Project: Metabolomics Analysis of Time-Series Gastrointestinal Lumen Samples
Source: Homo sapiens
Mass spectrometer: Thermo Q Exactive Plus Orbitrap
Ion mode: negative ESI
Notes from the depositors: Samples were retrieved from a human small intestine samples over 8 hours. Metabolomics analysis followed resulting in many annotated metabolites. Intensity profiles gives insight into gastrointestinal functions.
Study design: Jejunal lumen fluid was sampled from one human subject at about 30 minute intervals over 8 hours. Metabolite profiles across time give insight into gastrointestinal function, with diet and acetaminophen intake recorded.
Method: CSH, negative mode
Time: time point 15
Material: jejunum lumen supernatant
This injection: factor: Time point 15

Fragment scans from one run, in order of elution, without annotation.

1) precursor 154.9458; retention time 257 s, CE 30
72.991: 3% | 154.946: 100%.

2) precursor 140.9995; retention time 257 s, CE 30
77.305: 100% | 138.228: 100%.

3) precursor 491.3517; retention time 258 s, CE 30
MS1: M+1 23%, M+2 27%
106.876: 53% | 169.881: 60% | 201.208: 100% | 290.915: 54%.

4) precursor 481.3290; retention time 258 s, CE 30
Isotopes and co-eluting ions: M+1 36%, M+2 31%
96.910: 40% | 203.065: 46% | 324.965: 43% | 391.233: 100%.

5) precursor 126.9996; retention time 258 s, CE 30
72.252: 87% | 81.534: 91% | 90.406: 90% | 116.738: 100%.

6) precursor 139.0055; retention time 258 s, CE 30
96.959: 100% | 103.945: 4% | 126.421: 3% | 136.812: 3% | 139.005: 21%.

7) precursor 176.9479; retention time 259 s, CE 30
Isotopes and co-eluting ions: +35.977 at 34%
94.979: 7% | 156.941: 100% | 158.937: 9% | 176.948: 19%.

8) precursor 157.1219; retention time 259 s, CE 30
93.052: 10% | 96.975: 9% | 98.937: 16% | 113.096: 4% | 113.925: 57% | 120.027: 3% | 128.011: 2% | 132.099: 3% | 144.143: 3% | 157.122: 100%.

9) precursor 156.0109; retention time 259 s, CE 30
78.972: 2% | 79.979: 4% | 92.049: 44% | 115.859: 1% | 156.011: 100%.

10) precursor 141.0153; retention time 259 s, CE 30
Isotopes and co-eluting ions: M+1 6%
79.941: 100% | 121.102: 92%.

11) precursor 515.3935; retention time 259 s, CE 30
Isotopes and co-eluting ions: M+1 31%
114.140: 100% | 360.364: 95% | 365.651: 92% | 409.250: 95% | 417.281: 94% | 425.000: 100%.

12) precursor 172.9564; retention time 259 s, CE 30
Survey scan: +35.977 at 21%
154.946: 100% | 172.956: 20%.

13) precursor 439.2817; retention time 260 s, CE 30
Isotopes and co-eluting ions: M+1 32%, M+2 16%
83.049: 100% | 87.968: 43% | 147.889: 44% | 310.032: 46% | 365.096: 40% | 411.813: 46% | 433.527: 38%.

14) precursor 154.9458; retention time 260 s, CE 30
72.991: 1% | 142.896: 1% | 154.946: 100%.

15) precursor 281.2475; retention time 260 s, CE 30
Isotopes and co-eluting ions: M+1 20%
275.910: 1% | 281.247: 100%.

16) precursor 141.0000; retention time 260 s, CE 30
70.934: 83% | 75.992: 82% | 76.983: 92% | 79.954: 70% | 80.061: 84% | 88.884: 83% | 98.953: 87% | 99.006: 100% | 103.081: 83% | 110.982: 90% | 115.123: 89% | 115.871: 86% | 115.907: 81% | 130.912: 69%.

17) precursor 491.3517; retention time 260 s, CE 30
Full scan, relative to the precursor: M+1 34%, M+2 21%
70.894: 72% | 76.423: 65% | 87.421: 81% | 102.410: 77% | 154.348: 93% | 282.501: 79% | 391.231: 100%.

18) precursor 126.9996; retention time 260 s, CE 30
73.944: 80% | 75.018: 90% | 80.082: 94% | 83.107: 100% | 85.939: 83% | 92.002: 99% | 97.013: 82% | 98.095: 86% | 100.058: 79% | 101.077: 75% | 120.068: 76% | 124.154: 85%.

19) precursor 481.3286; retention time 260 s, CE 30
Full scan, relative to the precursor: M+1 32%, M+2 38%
126.869: 24% | 203.059: 28% | 332.198: 23% | 378.096: 25% | 391.233: 100%.

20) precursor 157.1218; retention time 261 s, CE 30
70.005: 2% | 75.007: 4% | 93.052: 3% | 96.974: 3% | 98.937: 14% | 113.925: 51% | 157.122: 100%.

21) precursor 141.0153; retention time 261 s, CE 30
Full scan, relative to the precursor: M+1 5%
93.737: 100% | 98.938: 98%.

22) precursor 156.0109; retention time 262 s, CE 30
78.972: 1% | 79.980: 2% | 92.049: 46% | 156.011: 100%.

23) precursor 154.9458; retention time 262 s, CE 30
72.992: 4% | 154.946: 100%.

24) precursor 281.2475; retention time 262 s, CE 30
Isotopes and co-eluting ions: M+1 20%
281.248: 100%.

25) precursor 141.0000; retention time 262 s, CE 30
79.586: 99% | 101.190: 100%.

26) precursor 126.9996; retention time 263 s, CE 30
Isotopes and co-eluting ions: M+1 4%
77.710: 82% | 92.869: 100% | 105.364: 98% | 111.152: 90%.

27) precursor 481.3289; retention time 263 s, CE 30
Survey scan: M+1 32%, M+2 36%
76.848: 54% | 127.279: 47% | 127.420: 52% | 182.434: 51% | 203.055: 74% | 311.863: 62% | 391.235: 100%.

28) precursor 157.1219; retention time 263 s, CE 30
75.007: 3% | 92.049: 3% | 93.052: 4% | 98.938: 11% | 113.925: 46% | 157.122: 100%.

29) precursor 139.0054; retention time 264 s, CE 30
96.959: 100% | 135.797: 6% | 139.005: 31%.

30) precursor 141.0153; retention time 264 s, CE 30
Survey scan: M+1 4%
78.034: 83% | 82.900: 74% | 85.028: 88% | 85.060: 95% | 91.115: 100% | 91.901: 84% | 92.032: 75% | 110.885: 100% | 134.887: 97%.

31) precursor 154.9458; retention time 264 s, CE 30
72.991: 2% | 111.947: 1% | 154.946: 100%.

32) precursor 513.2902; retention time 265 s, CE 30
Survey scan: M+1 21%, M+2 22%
154.946: 73% | 172.956: 100% | 339.325: 19% | 430.851: 2%.

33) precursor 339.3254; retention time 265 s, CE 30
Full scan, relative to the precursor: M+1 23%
84.829: 1% | 339.325: 100%.

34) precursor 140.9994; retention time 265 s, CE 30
72.928: 100% | 79.889: 87% | 90.104: 92% | 95.078: 98% | 103.064: 84% | 117.015: 89% | 130.928: 94%.

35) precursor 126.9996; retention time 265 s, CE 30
70.862: 100% | 83.917: 99% | 87.753: 91%.

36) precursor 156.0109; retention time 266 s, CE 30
78.972: 2% | 79.980: 4% | 92.049: 49% | 156.011: 100%.

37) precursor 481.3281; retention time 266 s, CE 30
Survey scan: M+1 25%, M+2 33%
78.901: 69% | 102.982: 62% | 199.093: 68% | 203.058: 100%.

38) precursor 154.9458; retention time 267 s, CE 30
72.991: 4% | 88.980: 1% | 154.946: 100%.

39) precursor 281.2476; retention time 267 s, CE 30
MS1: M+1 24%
281.248: 100%.

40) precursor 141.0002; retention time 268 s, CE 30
71.245: 89% | 82.512: 100% | 102.874: 97% | 103.390: 83%.

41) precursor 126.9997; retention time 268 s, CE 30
76.439: 92% | 83.900: 72% | 113.575: 100%.

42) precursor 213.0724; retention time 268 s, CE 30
92.049: 15% | 93.052: 18% | 136.042: 16% | 137.045: 8% | 141.000: 15% | 142.003: 20% | 147.100: 45% | 148.112: 8% | 149.115: 100% | 156.011: 9% | 157.014: 13%.

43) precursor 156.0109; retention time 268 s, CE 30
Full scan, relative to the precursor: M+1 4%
78.972: 3% | 79.979: 2% | 92.049: 50% | 156.011: 100%.

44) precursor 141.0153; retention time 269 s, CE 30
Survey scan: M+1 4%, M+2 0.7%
79.796: 98% | 107.637: 97% | 136.156: 100%.

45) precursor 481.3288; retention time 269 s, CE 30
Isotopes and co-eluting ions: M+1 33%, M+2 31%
89.556: 19% | 96.779: 17% | 198.301: 21% | 225.407: 19% | 236.267: 22% | 304.216: 100% | 391.232: 83%.

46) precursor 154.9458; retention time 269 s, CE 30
72.991: 4% | 154.946: 100%.

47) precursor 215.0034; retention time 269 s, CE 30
92.049: 3% | 93.052: 4% | 138.038: 2% | 143.999: 2% | 147.099: 14% | 149.115: 31% | 154.946: 100% | 158.006: 2% | 159.010: 3% | 172.956: 15% | 196.992: 10%.

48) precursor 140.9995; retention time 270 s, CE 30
72.949: 68% | 73.003: 73% | 77.893: 81% | 84.029: 63% | 87.988: 71% | 90.932: 78% | 94.047: 81% | 98.921: 100% | 101.864: 64% | 111.138: 82% | 129.878: 73% | 131.075: 75% | 137.082: 77%.

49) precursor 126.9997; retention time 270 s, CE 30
74.637: 100%.

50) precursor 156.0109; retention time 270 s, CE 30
78.972: 1% | 79.979: 1% | 92.049: 51% | 156.011: 100%.

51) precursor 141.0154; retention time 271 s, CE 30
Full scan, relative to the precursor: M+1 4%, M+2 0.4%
88.289: 100% | 123.764: 90% | 141.019: 92%.

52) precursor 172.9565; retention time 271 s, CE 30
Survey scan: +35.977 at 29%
154.946: 100% | 172.956: 20%.

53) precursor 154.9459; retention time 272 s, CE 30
72.991: 2% | 90.440: 1% | 154.946: 100%.

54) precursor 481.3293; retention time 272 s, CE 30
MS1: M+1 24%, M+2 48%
72.238: 45% | 201.631: 86% | 256.707: 51% | 276.415: 49% | 320.557: 47% | 391.233: 100%.

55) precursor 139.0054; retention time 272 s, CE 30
84.256: 4% | 96.106: 4% | 96.958: 100% | 112.214: 5% | 116.502: 4% | 135.208: 4% | 139.006: 23%.

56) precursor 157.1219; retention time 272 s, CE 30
75.007: 4% | 93.052: 5% | 98.938: 16% | 113.925: 65% | 157.122: 100%.

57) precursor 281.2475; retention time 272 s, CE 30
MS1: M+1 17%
70.310: 1% | 281.248: 100%.

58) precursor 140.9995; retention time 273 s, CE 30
72.167: 95% | 72.863: 100% | 74.455: 92% | 76.704: 87% | 86.151: 87% | 90.917: 94%.

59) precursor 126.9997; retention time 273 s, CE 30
79.631: 100% | 84.400: 98%.

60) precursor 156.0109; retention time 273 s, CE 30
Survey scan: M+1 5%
78.972: 2% | 79.980: 2% | 92.049: 46% | 156.011: 100%.

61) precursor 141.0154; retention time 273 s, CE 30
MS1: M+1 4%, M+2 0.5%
94.936: 100% | 113.215: 95% | 131.249: 96%.

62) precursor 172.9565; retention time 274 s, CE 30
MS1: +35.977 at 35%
154.946: 100% | 172.956: 21%.

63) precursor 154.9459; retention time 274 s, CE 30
72.992: 2% | 84.074: 1% | 154.946: 100%.

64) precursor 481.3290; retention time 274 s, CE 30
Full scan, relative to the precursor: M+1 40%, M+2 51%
120.003: 37% | 212.211: 44% | 251.727: 39% | 314.273: 44% | 391.234: 100% | 418.372: 49%.

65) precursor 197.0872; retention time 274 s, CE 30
93.934: 43% | 154.946: 100% | 176.929: 50%.

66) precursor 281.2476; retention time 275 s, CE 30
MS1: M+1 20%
281.247: 100%.

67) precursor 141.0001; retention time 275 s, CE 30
75.707: 93% | 79.564: 88% | 80.924: 87% | 83.654: 90% | 106.326: 100%.

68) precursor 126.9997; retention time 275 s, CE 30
83.082: 90% | 86.304: 84% | 105.505: 100%.

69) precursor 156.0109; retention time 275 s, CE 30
78.972: 1% | 79.979: 2% | 92.049: 45% | 156.011: 100%.

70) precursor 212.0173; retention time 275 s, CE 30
92.049: 34% | 136.042: 25% | 141.000: 33% | 146.096: 52% | 148.112: 100% | 156.011: 25% | 212.014: 8%.

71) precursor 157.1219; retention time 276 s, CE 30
75.007: 10% | 93.052: 10% | 96.975: 5% | 98.938: 16% | 113.096: 2% | 113.925: 60% | 121.851: 3% | 157.122: 100%.

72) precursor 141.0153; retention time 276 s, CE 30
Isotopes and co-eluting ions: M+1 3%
82.935: 87% | 130.967: 94% | 138.087: 100%.

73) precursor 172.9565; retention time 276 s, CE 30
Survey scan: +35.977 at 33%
76.968: 2% | 154.946: 100% | 172.956: 20%.

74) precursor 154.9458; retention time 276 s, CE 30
71.900: 1% | 72.991: 4% | 93.992: 1% | 95.922: 1% | 154.946: 100%.

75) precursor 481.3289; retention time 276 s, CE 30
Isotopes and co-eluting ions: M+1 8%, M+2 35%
114.049: 27% | 210.916: 28% | 304.211: 100% | 306.053: 28% | 318.253: 26% | 391.234: 41%.

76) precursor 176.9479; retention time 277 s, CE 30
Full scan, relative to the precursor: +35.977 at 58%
94.979: 8% | 156.942: 100% | 158.938: 9% | 174.953: 2% | 176.948: 19%.

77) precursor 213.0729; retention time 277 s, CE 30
92.049: 1% | 93.052: 2% | 136.042: 1% | 137.045: 1% | 141.000: 1% | 142.003: 2% | 147.099: 4% | 148.112: 1% | 149.115: 10% | 156.011: 1% | 157.014: 1% | 213.077: 100%.

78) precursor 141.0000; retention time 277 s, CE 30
115.659: 87% | 120.551: 76% | 124.432: 100%.

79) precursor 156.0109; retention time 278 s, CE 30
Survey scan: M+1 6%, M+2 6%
78.972: 2% | 79.980: 2% | 92.049: 45% | 156.011: 100%.

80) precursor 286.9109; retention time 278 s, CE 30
201.631: 3% | 214.913: 6% | 232.924: 100%.

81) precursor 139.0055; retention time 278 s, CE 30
72.695: 5% | 96.958: 100% | 128.929: 4% | 139.006: 28%.

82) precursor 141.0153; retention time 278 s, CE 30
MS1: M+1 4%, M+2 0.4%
72.757: 86% | 75.557: 78% | 75.679: 78% | 88.378: 100% | 100.827: 87% | 118.597: 89%.

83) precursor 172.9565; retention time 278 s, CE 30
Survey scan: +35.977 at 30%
154.946: 100% | 172.956: 20%.

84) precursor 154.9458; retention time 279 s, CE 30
72.991: 2% | 154.946: 100%.

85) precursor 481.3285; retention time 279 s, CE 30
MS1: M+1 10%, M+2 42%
103.126: 68% | 153.037: 75% | 263.873: 79% | 315.298: 81% | 367.764: 85% | 391.232: 100%.

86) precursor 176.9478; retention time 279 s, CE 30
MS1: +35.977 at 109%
94.979: 8% | 156.941: 100% | 158.938: 9% | 176.948: 19%.

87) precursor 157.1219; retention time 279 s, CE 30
75.007: 6% | 93.052: 11% | 96.975: 3% | 98.938: 16% | 113.925: 76% | 157.122: 100%.

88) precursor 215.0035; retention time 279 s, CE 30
92.049: 2% | 93.052: 3% | 138.038: 2% | 139.041: 3% | 142.995: 5% | 143.999: 6% | 147.100: 14% | 149.115: 33% | 154.946: 100% | 172.956: 17% | 196.994: 11%.

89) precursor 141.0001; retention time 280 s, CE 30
74.403: 100% | 120.845: 99% | 121.644: 98%.

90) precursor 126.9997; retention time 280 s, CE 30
79.102: 86% | 79.443: 94% | 93.732: 100%.

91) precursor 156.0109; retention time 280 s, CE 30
78.972: 2% | 79.980: 1% | 92.049: 47% | 147.843: 1% | 156.011: 100%.
